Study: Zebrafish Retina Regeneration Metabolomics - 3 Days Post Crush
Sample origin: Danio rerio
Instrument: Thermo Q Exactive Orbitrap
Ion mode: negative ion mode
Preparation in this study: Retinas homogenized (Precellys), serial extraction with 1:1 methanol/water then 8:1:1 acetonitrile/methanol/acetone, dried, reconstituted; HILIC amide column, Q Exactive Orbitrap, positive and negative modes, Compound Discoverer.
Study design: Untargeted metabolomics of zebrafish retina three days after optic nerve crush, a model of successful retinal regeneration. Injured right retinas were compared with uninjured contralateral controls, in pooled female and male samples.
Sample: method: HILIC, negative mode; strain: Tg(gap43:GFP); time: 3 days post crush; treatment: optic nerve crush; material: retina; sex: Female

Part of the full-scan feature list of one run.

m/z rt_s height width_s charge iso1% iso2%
258.958 395 3.1e4 6 - - -
172.105 395 2.9e4 36 - - -
69.008 395 2.8e4 24 - - -
172.961 396 4.8e4 9 - - -
294.180 396 4.2e4 161 - - -
132.056 396 4.0e4 77 - - -
408.871 396 2.9e4 13 - - -
300.022 396 2.9e4 36 - - -
398.983 396 2.5e4 10 - - -
391.909 397 1.4e5 134 - - -
369.872 397 8.4e4 157 - - -
132.953 397 6.5e4 6 - - -
156.027 397 3.2e4 19 - - -
160.943 397 3.1e4 30 - - -
269.213 397 2.7e4 12 - - -
289.909 398 8.2e4 187 - - -
376.892 398 4.9e4 93 - - -
311.957 398 4.1e4 171 - - -
176.895 398 4.0e4 54 - - -
211.919 398 3.2e4 6 - - -
490.874 398 2.8e4 9 - - -
381.010 398 2.7e4 12 - - -
214.968 399 5.0e4 142 - - -
293.950 399 3.0e4 12 - - -
332.851 399 3.0e4 6 - - -
374.863 399 2.8e4 15 - - -
141.013 401 1.2e5 58 - - -
172.953 401 5.0e4 25 - - -
203.031 401 4.6e4 4 - - -
99.044 401 4.2e4 80 - - -
118.050 401 3.3e4 20 - - -
214.049 402 1.7e5 5 - - -
232.919 402 5.3e4 63 - - -
197.903 402 4.8e4 91 - - -
490.803 402 4.3e4 104 - - -
366.822 402 3.9e4 97 - - -
125.035 402 3.3e4 42 - - -
234.984 402 3.2e4 8 - - -
204.059 402 2.8e4 14 - - -
134.024 402 2.7e4 14 - - -
135.056 402 2.7e4 7 - - -
352.858 403 2.1e5 140 - - -
317.942 403 6.9e4 143 - - -
394.906 403 4.8e4 24 - - -
74.024 404 3.2e4 17 - - -
413.825 404 2.5e4 10 - - -
340.968 405 5.0e4 122 - - -
161.009 405 2.7e4 9 - - -
431.836 406 1.1e5 103 - - -
446.849 406 8.6e4 135 - - -
258.974 406 7.9e4 213 - - -
348.876 406 6.9e4 110 - - -
232.920 406 4.3e4 53 - - -
69.008 406 3.4e4 21 - - -
125.899 406 3.1e4 30 - - -
168.030 406 2.7e4 9 - - -
116.021 406 2.6e4 8 - - -
99.925 407 1.2e5 28 - - -
248.974 407 1.0e5 70 - - -
132.953 407 7.3e4 8 - - -
173.004 407 4.0e4 92 - - -
354.856 407 3.6e4 98 - - -
449.824 407 2.9e4 17 - - -
116.941 407 2.9e4 20 - - -
315.928 408 1.3e5 195 - - -
172.961 408 5.1e4 6 - - -
510.811 408 4.4e4 102 - - -
183.934 408 3.9e4 20 - - -
310.912 408 3.6e4 46 - - -
158.090 408 3.5e4 7 - - -
288.917 408 2.9e4 26 - - -
139.051 408 2.6e4 14 - - -
572.807 409 1.0e5 98 1 38 27
232.931 409 5.0e4 35 - - -
474.909 409 4.4e4 25 - - -
260.974 409 3.4e4 4 - - -
374.863 409 3.1e4 5 - - -
91.003 409 2.3e4 9 - - -
172.961 410 4.9e4 12 - - -
314.874 410 3.4e4 68 - - -
251.149 410 2.4e4 9 - - -
211.931 411 9.1e4 8 - - -
194.910 411 3.8e4 5 - - -
167.065 411 3.6e4 27 - - -
119.036 411 3.6e4 38 - - -
375.895 412 7.4e4 103 - - -
452.873 412 7.1e4 93 - - -
104.034 412 3.7e4 21 - - -
236.980 412 3.1e4 29 - - -
258.978 412 2.9e4 29 - - -
88.003 412 2.7e4 18 - - -
234.983 412 2.5e4 14 - - -
393.905 413 6.5e4 113 - - -
426.789 413 5.5e4 119 - - -
255.961 413 3.7e4 46 - - -
468.838 413 3.4e4 12 - - -
326.952 413 3.1e4 13 - - -
294.950 413 2.9e4 17 - - -
163.039 413 2.8e4 9 - - -
269.213 413 2.6e4 8 - - -
